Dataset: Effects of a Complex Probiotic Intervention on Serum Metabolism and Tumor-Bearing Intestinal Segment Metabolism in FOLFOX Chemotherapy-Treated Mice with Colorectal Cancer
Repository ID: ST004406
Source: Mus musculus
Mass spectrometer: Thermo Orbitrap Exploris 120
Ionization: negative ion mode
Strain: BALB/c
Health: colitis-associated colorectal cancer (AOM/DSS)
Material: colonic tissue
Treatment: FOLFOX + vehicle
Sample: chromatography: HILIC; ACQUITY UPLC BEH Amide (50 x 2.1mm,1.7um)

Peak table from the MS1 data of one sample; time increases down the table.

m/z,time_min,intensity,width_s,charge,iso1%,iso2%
463.008,2.76,2.2e5,7,-,-,-
383.980,2.76,2.1e5,7,-,-,-
425.039,2.76,1.9e5,6,-,-,-
523.018,2.76,1.8e5,6,-,-,-
314.979,2.76,1.7e5,9,-,-,-
478.983,2.76,1.7e5,7,1,22,-
220.995,2.76,1.6e5,22,-,-,-
368.005,2.76,1.6e5,6,-,-,-
346.011,2.76,1.5e5,6,-,-,-
538.993,2.76,1.5e5,6,-,-,-
465.981,2.76,1.2e5,7,-,-,-
443.989,2.76,1.2e5,6,-,-,-
481.957,2.76,1.2e5,7,-,-,-
447.033,2.76,1.1e5,7,-,-,-
501.024,2.76,1.0e5,6,-,-,-
236.970,2.76,1.0e5,28,-,-,-
377.965,2.76,9.9e4,7,-,-,-
459.965,2.76,8.9e4,6,-,-,-
507.041,2.76,8.4e4,6,-,-,-
119.946,2.76,7.7e4,7,-,-,-
517.002,2.76,7.5e4,6,-,-,-
203.103,2.77,1.3e5,4,-,-,-
194.905,2.77,8.2e4,6,-,-,-
348.021,2.78,4.8e5,2,-,-,-
363.997,2.78,4.8e5,2,-,-,-
137.035,2.78,3.6e5,3,-,-,-
424.006,2.78,2.4e5,3,-,-,-
254.062,2.78,6.7e4,6,-,-,-
253.216,2.79,6.4e5,157,-,-,-
305.248,2.79,4.9e5,83,-,-,-
281.066,2.79,1.2e5,7,-,-,-
135.031,2.79,1.1e5,75,-,-,-
244.066,2.79,8.7e4,4,-,-,-
295.227,2.79,7.1e4,80,-,-,-
280.235,2.80,6.2e5,127,-,-,-
387.106,2.80,6.0e5,5,1,13,-
187.002,2.80,3.2e5,4,-,-,-
404.104,2.80,2.7e5,7,-,-,-
329.248,2.80,1.4e5,60,-,-,-
301.216,2.80,7.5e4,55,-,-,-
347.992,2.80,6.5e4,6,-,-,-
936.599,2.81,9.6e5,2,-,-,-
811.585,2.81,9.3e5,3,1,75,-
185.021,2.81,8.3e5,3,-,-,-
1021.085,2.81,7.4e5,3,1,47,49
79.957,2.81,6.0e5,5,-,-,-
912.045,2.81,5.4e5,4,1,26,43
1146.099,2.81,5.0e5,3,1,63,56
948.587,2.81,4.6e5,3,-,-,-
1011.094,2.81,4.5e5,3,-,-,-
374.035,2.81,4.5e5,3,-,-,-
125.006,2.81,4.3e5,4,-,-,-
1010.096,2.81,4.3e5,3,-,-,-
284.266,2.81,4.2e5,132,-,-,-
1037.059,2.81,4.0e5,3,1,46,53
885.082,2.81,4.0e5,3,1,85,-
1018.083,2.81,3.0e5,3,-,-,-
338.011,2.81,2.7e5,6,-,-,-
523.027,2.81,2.5e5,5,-,-,-
894.067,2.81,2.3e5,3,-,-,-
1162.072,2.81,2.3e5,3,1,55,58
125.004,2.81,2.1e5,4,-,-,-
83.231,2.81,2.0e5,3,-,-,-
967.561,2.81,1.6e5,3,-,-,-
966.561,2.81,1.5e5,3,-,-,-
1091.576,2.81,1.4e5,3,-,-,-
958.577,2.81,1.4e5,3,-,-,-
134.894,2.81,1.4e5,12,-,-,-
628.057,2.81,1.3e5,3,-,-,-
316.033,2.81,1.2e5,6,-,-,-
1168.071,2.81,1.1e5,3,1,51,-
1085.588,2.81,1.1e5,3,-,-,-
398.079,2.81,8.6e4,4,-,-,-
223.932,2.81,8.1e4,4,-,-,-
326.995,2.81,7.5e4,4,-,-,-
82.029,2.81,7.3e4,21,-,-,-
787.031,2.83,7.8e5,4,1,20,33
331.263,2.83,2.3e5,70,1,27,-
328.235,2.83,2.2e5,66,-,-,-
1043.061,2.83,2.0e5,4,-,-,-
1166.069,2.83,1.2e5,3,-,-,-
503.041,2.83,1.1e5,3,-,-,-
1184.046,2.83,9.4e4,3,-,-,-
775.047,2.83,8.1e4,4,-,-,-
161.913,2.83,7.3e4,13,-,-,-
158.045,2.83,6.9e4,7,-,-,-
662.016,2.84,6.9e5,7,1,19,-
648.036,2.84,3.0e5,5,1,21,-
934.023,2.84,2.6e5,5,1,35,48
364.090,2.84,2.3e5,6,-,-,-
181.028,2.84,2.2e5,5,-,-,-
1059.036,2.84,1.9e5,4,1,58,55
309.279,2.84,1.4e5,52,-,-,-
307.263,2.84,1.3e5,72,-,-,-
254.220,2.84,1.3e5,86,-,-,-
205.064,2.84,1.1e5,3,-,-,-
920.044,2.84,1.0e5,4,-,-,-
1045.058,2.84,9.8e4,3,-,-,-
949.997,2.84,8.9e4,4,-,-,-
105.019,2.84,8.0e4,29,-,-,-
227.128,2.84,7.7e4,3,-,-,-
346.988,2.85,9.3e5,7,-,-,-
683.996,2.85,3.8e5,4,-,-,-
493.983,2.85,3.5e5,4,1,19,25
793.035,2.85,3.3e5,5,1,31,40
478.007,2.85,3.3e5,4,1,24,25
668.022,2.85,2.6e5,4,-,-,-
307.045,2.85,2.0e5,7,-,-,-
811.006,2.85,1.7e5,5,-,-,-
685.990,2.85,1.6e5,3,-,-,-
505.132,2.85,1.1e5,6,-,-,-
553.993,2.85,9.9e4,3,-,-,-
206.030,2.85,9.6e4,6,-,-,-
810.008,2.85,9.1e4,5,-,-,-
292.035,2.85,7.8e4,7,-,-,-
919.048,2.85,6.7e4,4,-,-,-
336.061,2.85,6.2e4,5,-,-,-
327.232,2.86,8.4e5,62,-,-,-
558.980,2.86,5.8e5,4,1,19,30
333.986,2.86,4.6e5,5,1,17,22
433.973,2.86,4.6e5,5,-,-,-
543.001,2.86,4.4e5,3,1,31,43
428.990,2.86,3.9e5,5,-,-,-
302.072,2.86,2.6e5,10,-,-,-
574.955,2.86,2.5e5,4,-,-,-
705.974,2.86,2.3e5,3,-,-,-
830.985,2.86,2.0e5,3,-,-,-
815.013,2.86,1.4e5,3,-,-,-
444.965,2.86,1.3e5,8,-,-,-
721.951,2.86,1.3e5,3,-,-,-
846.961,2.86,1.3e5,3,-,-,-
689.999,2.86,1.3e5,3,-,-,-
489.000,2.86,1.2e5,5,-,-,-
163.999,2.86,1.2e5,9,-,-,-
488.977,2.86,1.2e5,3,-,-,-
640.978,2.86,1.1e5,3,-,-,-
575.986,2.86,1.1e5,4,-,-,-
576.951,2.86,1.0e5,3,-,-,-
322.113,2.86,9.7e4,3,-,-,-
707.971,2.86,8.3e4,3,-,-,-
348.984,2.86,7.9e4,7,-,-,-
419.995,2.86,7.7e4,3,-,-,-
269.211,2.86,7.4e4,82,-,-,-
656.954,2.86,6.3e4,3,-,-,-
112.988,2.86,6.3e4,17,-,-,-
209.948,2.87,6.7e5,5,1,13,14
275.031,2.87,5.7e5,3,-,-,-
417.999,2.87,5.1e5,5,-,-,-
134.049,2.87,3.6e5,2,-,-,-
227.960,2.87,3.5e5,3,-,-,-
413.014,2.87,3.1e5,5,-,-,-
349.963,2.87,2.7e5,5,-,-,-
580.969,2.87,2.2e5,3,-,-,-
270.046,2.87,2.1e5,3,-,-,-
286.023,2.87,2.1e5,3,-,-,-
496.957,2.87,1.8e5,4,-,-,-
277.216,2.87,1.5e5,76,-,-,-
210.038,2.87,1.4e5,3,-,-,-
454.029,2.87,1.4e5,4,-,-,-
480.981,2.87,1.3e5,3,-,-,-
564.996,2.87,1.3e5,4,-,-,-
271.967,2.87,1.3e5,5,-,-,-
476.023,2.87,1.2e5,4,-,-,-
371.954,2.87,1.2e5,5,-,-,-
306.251,2.87,1.2e5,72,-,-,-
596.943,2.87,1.1e5,3,-,-,-
417.321,2.87,1.0e5,140,-,-,-
482.035,2.87,1.0e5,3,-,-,-
368.980,2.87,1.0e5,5,-,-,-
449.947,2.87,9.4e4,4,-,-,-
240.035,2.87,9.3e4,10,-,-,-
435.970,2.87,8.6e4,4,-,-,-
617.004,2.87,8.1e4,3,-,-,-
430.986,2.87,8.1e4,5,-,-,-
643.953,2.87,7.2e4,3,-,-,-
470.007,2.87,7.1e4,4,-,-,-
512.933,2.87,7.0e4,3,-,-,-
591.960,2.87,6.9e4,3,-,-,-
304.235,2.88,5.8e5,83,-,-,-
217.082,2.88,3.7e5,3,-,-,-
258.082,2.88,3.7e5,4,-,-,-
329.027,2.88,2.7e5,5,1,21,-
213.012,2.88,2.7e5,3,-,-,-
221.984,2.88,2.4e5,10,-,-,-
355.980,2.88,1.6e5,5,-,-,-
274.060,2.88,1.6e5,3,-,-,-
345.001,2.88,1.4e5,5,-,-,-
353.005,2.88,1.3e5,9,-,-,-
461.125,2.88,1.3e5,6,-,-,-
431.965,2.88,1.3e5,5,-,-,-
198.074,2.88,1.2e5,3,-,-,-
323.076,2.88,1.1e5,3,-,-,-
210.980,2.88,1.0e5,5,-,-,-
518.950,2.88,9.8e4,3,-,-,-
495.017,2.88,9.6e4,5,-,-,-
255.018,2.88,9.2e4,9,-,-,-
287.944,2.88,8.8e4,4,-,-,-
491.998,2.88,8.6e4,5,-,-,-
405.013,2.88,7.9e4,6,-,-,-
96.020,2.88,7.6e4,8,-,-,-
415.010,2.88,7.2e4,5,-,-,-
255.046,2.88,6.4e4,8,-,-,-
571.001,2.88,6.2e4,5,-,-,-
206.010,2.89,6.5e5,10,-,-,-
348.021,2.89,4.8e5,7,1,21,16
363.997,2.89,4.7e5,7,1,12,16
224.958,2.89,4.1e5,6,-,-,-
268.993,2.89,3.2e5,7,1,17,15
284.970,2.89,3.1e5,6,-,-,-
424.006,2.89,1.9e5,6,-,-,-
510.993,2.89,1.7e5,5,-,-,-
379.972,2.89,1.7e5,7,-,-,-
267.145,2.89,1.3e5,3,-,-,-
408.029,2.89,1.2e5,6,-,-,-
526.968,2.89,9.7e4,4,-,-,-
219.047,2.89,9.5e4,8,-,-,-
283.255,2.89,9.4e4,69,-,-,-
389.036,2.89,9.3e4,5,-,-,-
415.989,2.89,9.2e4,5,-,-,-
183.028,2.89,9.2e4,6,-,-,-
173.056,2.89,7.8e4,14,-,-,-
513.966,2.89,6.8e4,3,-,-,-
340.085,2.89,6.5e4,4,-,-,-
167.020,2.90,7.2e5,10,-,-,-
139.026,2.90,4.3e5,8,-,-,-
267.009,2.90,3.4e5,6,-,-,-
430.023,2.90,1.9e5,5,-,-,-
366.972,2.90,1.6e5,6,-,-,-
350.996,2.90,1.5e5,6,-,-,-
461.975,2.90,1.4e5,6,-,-,-
506.009,2.90,1.3e5,5,-,-,-
224.067,2.90,1.0e5,12,-,-,-
521.985,2.90,8.0e4,5,-,-,-
288.012,2.90,7.5e4,5,-,-,-
439.984,2.90,7.1e4,6,-,-,-
487.015,2.90,7.0e4,5,-,-,-
445.999,2.92,2.4e5,5,1,21,22
340.020,2.92,1.4e5,6,-,-,-
324.042,2.92,1.2e5,6,-,-,-
528.001,2.92,1.1e5,4,-,-,-
448.974,2.92,1.0e5,4,-,-,-
543.976,2.92,8.4e4,4,-,-,-
464.948,2.92,7.2e4,4,-,-,-
422.022,2.92,7.2e4,5,-,-,-
180.066,2.92,6.4e4,4,-,-,-
299.004,2.93,6.5e5,9,-,-,-
374.991,2.93,2.0e5,7,-,-,-
361.988,2.93,1.5e5,6,1,24,-
456.991,2.93,1.5e5,6,-,-,-
194.905,2.93,1.3e5,6,-,-,-
523.018,2.93,1.2e5,4,-,-,-
447.033,2.93,9.3e4,4,-,-,-
443.990,2.93,8.8e4,4,-,-,-
346.011,2.93,8.6e4,6,-,-,-
219.007,2.93,7.9e4,10,-,-,-
148.970,2.93,6.9e4,6,-,-,-
283.028,2.94,8.7e5,7,1,18,12
219.977,2.94,8.3e5,7,1,5,-
359.013,2.94,6.0e5,7,1,22,13
203.999,2.94,5.4e5,7,1,11,15
343.036,2.94,4.1e5,6,1,33,25
381.006,2.94,3.9e5,6,1,18,14
365.030,2.94,3.0e5,6,1,21,-
441.016,2.94,2.6e5,6,1,27,18
286.002,2.94,2.3e5,6,1,19,-
463.008,2.94,2.0e5,5,-,-,-
222.951,2.94,1.8e5,7,-,-,-
301.979,2.94,1.8e5,7,-,-,-
206.974,2.94,1.6e5,6,-,-,-
236.991,2.94,1.5e5,8,-,-,-
425.038,2.94,1.5e5,4,1,39,29
383.980,2.94,1.4e5,6,-,-,-
223.019,2.94,1.3e5,8,-,-,-
538.992,2.94,1.2e5,4,-,-,-
368.005,2.94,1.2e5,6,-,-,-
235.953,2.94,9.5e4,7,-,-,-
465.982,2.94,9.1e4,4,-,-,-
166.983,2.94,7.4e4,10,-,-,-
174.992,2.95,3.1e5,9,-,-,-
247.093,2.95,2.8e5,3,-,-,-
238.049,2.95,1.0e5,3,-,-,-
173.104,2.95,7.0e4,8,-,-,-
236.051,2.96,2.4e5,8,-,-,-
314.064,2.96,2.1e5,10,-,-,-
270.083,2.96,1.6e5,5,-,-,-
128.071,2.96,1.3e5,4,-,-,-
244.129,2.96,1.2e5,3,-,-,-
254.062,2.96,1.0e5,9,-,-,-
199.072,2.96,8.2e4,3,-,-,-
226.995,2.96,7.8e4,9,-,-,-
316.060,2.96,7.5e4,9,-,-,-
143.991,2.97,4.8e5,6,-,-,-
278.087,2.97,4.5e5,15,-,-,-
272.044,2.97,2.8e5,3,-,-,-
443.114,2.97,2.2e5,9,-,-,-
354.045,2.97,1.9e5,3,-,-,-
436.047,2.97,1.5e5,3,-,-,-
258.064,2.97,1.4e5,3,-,-,-
196.058,2.97,1.2e5,3,-,-,-
360.106,2.97,1.1e5,3,-,-,-
215.128,2.97,8.6e4,3,-,-,-
370.020,2.97,7.8e4,3,-,-,-
96.969,2.97,7.0e4,9,-,-,-
512.030,2.97,6.8e4,6,-,-,-
151.026,2.97,6.7e4,27,-,-,-
283.067,2.99,6.0e5,3,-,-,-
262.954,2.99,1.4e5,6,-,-,-
452.022,2.99,1.3e5,3,-,-,-
534.024,2.99,1.0e5,3,-,-,-
199.033,2.99,9.0e4,3,-,-,-
314.979,3.00,2.8e5,19,-,-,-
478.982,3.00,2.2e5,3,-,-,-
236.918,3.00,1.9e5,3,-,-,-
497.931,3.00,1.5e5,2,-,-,-
119.034,3.00,1.3e5,4,-,-,-
215.006,3.00,1.2e5,4,-,-,-
300.003,3.00,8.5e4,17,-,-,-
212.032,3.01,2.3e5,3,-,-,-
300.999,3.01,7.9e4,23,-,-,-
116.035,3.02,5.2e5,6,-,-,-
411.884,3.02,1.1e5,12,-,-,-
608.909,3.02,7.6e4,12,-,-,-
120.048,3.02,6.9e4,7,-,-,-
166.062,3.02,6.7e4,25,-,-,-
75.008,3.03,8.0e5,10,-,-,-
142.975,3.03,4.2e5,5,-,-,-
548.897,3.03,4.0e5,3,-,-,-
689.783,3.03,2.8e5,8,-,-,-
644.799,3.03,2.8e5,7,-,-,-
452.899,3.03,1.8e5,4,-,-,-
646.874,3.03,1.3e5,4,-,-,-
336.970,3.03,1.3e5,5,-,-,-
759.733,3.03,1.2e5,5,-,-,-
809.709,3.03,1.2e5,5,2,54,-
187.001,3.03,1.1e5,4,-,-,-
828.684,3.03,1.1e5,5,1,81,-
807.728,3.03,1.1e5,3,-,-,-
984.703,3.03,9.9e4,3,-,-,-
610.785,3.03,9.6e4,5,-,-,-
738.772,3.03,9.1e4,3,-,-,-
494.853,3.03,8.9e4,7,-,-,-
396.875,3.03,8.4e4,6,-,-,-
777.716,3.03,8.3e4,5,-,-,-
928.643,3.03,8.2e4,5,1,67,-
681.723,3.03,8.0e4,5,-,-,-
214.048,3.03,7.9e4,5,-,-,-
307.122,3.03,7.8e4,4,-,-,-
632.745,3.03,7.4e4,5,-,-,-
778.706,3.03,7.2e4,3,-,-,-
196.994,3.03,7.2e4,18,-,-,-
532.923,3.03,6.9e4,12,-,-,-
700.769,3.03,6.9e4,7,-,-,-
212.957,3.03,6.7e4,6,-,-,-
510.883,3.03,6.4e4,5,-,-,-
353.209,3.03,6.2e4,3,-,-,-
310.933,3.04,8.9e5,4,1,7,23
648.851,3.04,5.9e5,4,1,21,40
296.900,3.04,4.5e5,10,-,-,-
550.875,3.04,4.5e5,4,1,18,40
786.763,3.04,4.3e5,4,1,32,49
784.786,3.04,4.2e5,3,1,18,-
114.980,3.04,4.2e5,7,-,-,-
688.788,3.04,4.1e5,6,-,-,-
604.863,3.04,3.9e5,3,-,-,-
171.077,3.04,2.5e5,7,-,-,-
690.788,3.04,2.3e5,5,1,47,-
726.744,3.04,2.2e5,5,1,39,-
658.778,3.04,2.0e5,3,-,-,-
137.996,3.04,2.0e5,10,-,-,-
592.812,3.04,1.9e5,7,1,52,-
670.835,3.04,1.9e5,12,-,-,-
886.723,3.04,1.7e5,4,-,-,-
884.741,3.04,1.7e5,4,-,-,-
659.771,3.04,1.7e5,4,2,41,-
606.861,3.04,1.7e5,4,-,-,-
742.776,3.04,1.7e5,3,-,-,-
708.759,3.04,1.6e5,3,2,44,-
758.741,3.04,1.6e5,4,2,49,-
709.753,3.04,1.5e5,4,2,59,-
824.721,3.04,1.5e5,3,-,-,-
646.796,3.04,1.4e5,6,-,-,-
509.861,3.04,1.4e5,11,-,-,-
189.066,3.04,1.3e5,7,-,-,-
756.756,3.04,1.3e5,3,-,-,-
707.768,3.04,1.2e5,3,-,-,-
746.823,3.04,1.2e5,9,-,-,-
757.747,3.04,1.2e5,3,2,62,-
710.740,3.04,1.2e5,5,2,69,-
630.767,3.04,1.1e5,6,-,-,-
988.673,3.04,1.1e5,3,-,-,-
609.791,3.04,1.0e5,4,-,-,-
926.665,3.04,9.9e4,5,1,77,-
789.744,3.04,9.9e4,7,-,-,-
809.218,3.04,9.6e4,4,-,-,-
986.682,3.04,9.4e4,4,-,-,-
188.082,3.04,9.0e4,7,-,-,-
679.741,3.04,8.7e4,5,-,-,-
890.682,3.04,8.6e4,6,1,63,-
744.775,3.04,8.4e4,3,-,-,-
657.788,3.04,8.4e4,4,-,-,-
